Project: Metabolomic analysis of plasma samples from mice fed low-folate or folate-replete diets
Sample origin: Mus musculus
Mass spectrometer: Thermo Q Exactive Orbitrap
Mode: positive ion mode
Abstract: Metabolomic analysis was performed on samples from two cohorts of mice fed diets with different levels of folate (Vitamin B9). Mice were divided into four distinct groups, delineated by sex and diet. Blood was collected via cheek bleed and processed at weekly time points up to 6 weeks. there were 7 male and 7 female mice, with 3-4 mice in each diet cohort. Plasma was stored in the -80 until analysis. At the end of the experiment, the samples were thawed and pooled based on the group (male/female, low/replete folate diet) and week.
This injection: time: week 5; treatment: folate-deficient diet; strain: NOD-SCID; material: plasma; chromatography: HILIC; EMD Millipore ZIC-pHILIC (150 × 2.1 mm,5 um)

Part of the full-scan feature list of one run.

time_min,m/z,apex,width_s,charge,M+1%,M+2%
2.82,226.068,5.4e5,30,-,-,-
2.82,186.076,2.3e5,32,-,-,-
2.82,212.081,1.5e5,17,-,-,-
2.82,202.167,1.4e5,14,-,-,-
2.82,88.039,1.1e5,31,-,-,-
2.82,769.556,1.1e5,12,-,-,-
2.82,922.783,9.7e4,14,-,-,-
2.82,199.108,8.9e4,6,-,-,-
2.82,246.187,8.2e4,12,-,-,-
2.82,180.102,8.0e4,32,-,-,-
2.84,245.095,6.2e5,19,-,-,-
2.84,87.175,2.2e5,8,-,-,-
2.84,87.063,1.4e5,28,-,-,-
2.84,85.065,1.4e5,24,-,-,-
2.84,829.554,8.7e4,13,-,-,-
2.86,348.326,2.0e5,32,-,-,-
2.86,198.112,1.2e5,65,-,-,-
2.86,226.107,1.1e5,181,-,-,-
2.86,89.729,1.1e5,14,-,-,-
2.86,115.095,9.3e4,16,-,-,-
2.86,183.102,8.2e4,18,-,-,-
2.86,123.080,7.5e4,18,-,-,-
2.88,102.091,3.3e5,20,-,-,-
2.88,251.048,2.0e5,16,-,-,-
2.88,203.178,1.6e5,18,-,-,-
2.88,213.113,1.5e5,66,-,-,-
2.88,181.061,1.5e5,23,-,-,-
2.88,212.016,1.3e5,13,-,-,-
2.88,211.108,9.3e4,21,-,-,-
2.90,202.170,3.3e5,18,-,-,-
2.90,175.087,3.3e5,35,-,-,-
2.90,122.071,1.6e5,33,-,-,-
2.90,202.255,1.6e5,19,-,-,-
2.90,139.087,1.3e5,33,-,-,-
2.90,336.193,1.1e5,20,-,-,-
2.90,203.176,1.1e5,20,-,-,-
2.90,225.069,1.0e5,7,-,-,-
2.90,92.045,9.5e4,20,-,-,-
2.92,116.071,4.5e5,37,-,-,-
2.92,251.102,3.3e5,21,-,-,-
2.92,313.176,3.1e5,186,-,-,-
2.92,208.155,1.9e5,27,-,-,-
2.92,202.104,1.6e5,24,-,-,-
2.92,206.175,1.4e5,19,-,-,-
2.92,745.556,1.1e5,20,-,-,-
2.94,85.076,3.0e5,17,-,-,-
2.94,113.071,1.9e5,108,-,-,-
2.94,212.128,1.4e5,18,-,-,-
2.94,103.087,1.4e5,7,-,-,-
2.94,178.107,1.3e5,19,-,-,-
2.94,91.971,1.3e5,24,-,-,-
2.94,212.174,1.2e5,19,-,-,-
2.94,920.768,9.5e4,11,-,-,-
2.94,87.623,8.2e4,10,-,-,-
2.96,83.049,1.5e5,29,-,-,-
2.96,123.117,9.4e4,19,-,-,-
2.98,130.065,4.4e5,57,-,-,-
2.98,157.170,3.1e5,44,-,-,-
2.98,402.212,3.1e5,8,-,-,-
2.98,118.065,2.3e5,32,-,-,-
2.98,840.398,1.4e5,11,-,-,-
2.98,265.118,1.1e5,11,-,-,-
2.98,736.575,9.7e4,6,-,-,-
3.00,98.071,4.2e5,10,-,-,-
3.00,180.066,3.0e5,17,-,-,-
3.00,105.033,2.1e5,19,-,-,-
3.00,843.070,2.0e5,22,-,-,-
3.00,691.620,1.4e5,121,-,-,-
3.00,173.081,1.3e5,26,-,-,-
3.00,146.060,1.2e5,23,-,-,-
3.00,799.667,1.1e5,34,-,-,-
3.00,155.082,1.1e5,27,-,-,-
3.00,80.049,1.1e5,32,-,-,-
3.00,394.189,9.3e4,46,-,-,-
3.00,798.598,8.5e4,25,-,-,-
3.00,92.676,7.6e4,30,-,-,-
3.00,92.638,7.5e4,8,-,-,-
3.00,92.082,6.6e4,6,-,-,-
3.00,154.123,6.3e4,8,-,-,-
3.02,144.066,5.5e5,24,-,-,-
3.02,235.119,4.1e5,16,-,-,-
3.02,124.052,2.9e5,11,-,-,-
3.02,212.013,1.9e5,61,-,-,-
3.02,620.166,1.4e5,45,-,-,-
3.02,283.165,1.1e5,20,-,-,-
3.02,157.097,1.0e5,32,-,-,-
3.02,89.729,8.7e4,31,-,-,-
3.02,126.091,8.4e4,25,-,-,-
3.04,127.050,4.0e5,17,-,-,-
3.04,200.083,1.8e5,17,-,-,-
3.04,841.066,1.6e5,18,-,-,-
3.04,842.401,1.4e5,29,-,-,-
3.04,212.080,1.4e5,13,-,-,-
3.04,204.069,1.2e5,27,-,-,-
3.04,237.123,8.6e4,13,-,-,-
3.04,146.063,7.7e4,6,-,-,-
3.04,140.071,7.7e4,18,-,-,-
3.04,139.112,7.7e4,8,-,-,-
3.04,92.602,6.4e4,32,-,-,-
3.06,192.069,3.6e5,22,-,-,-
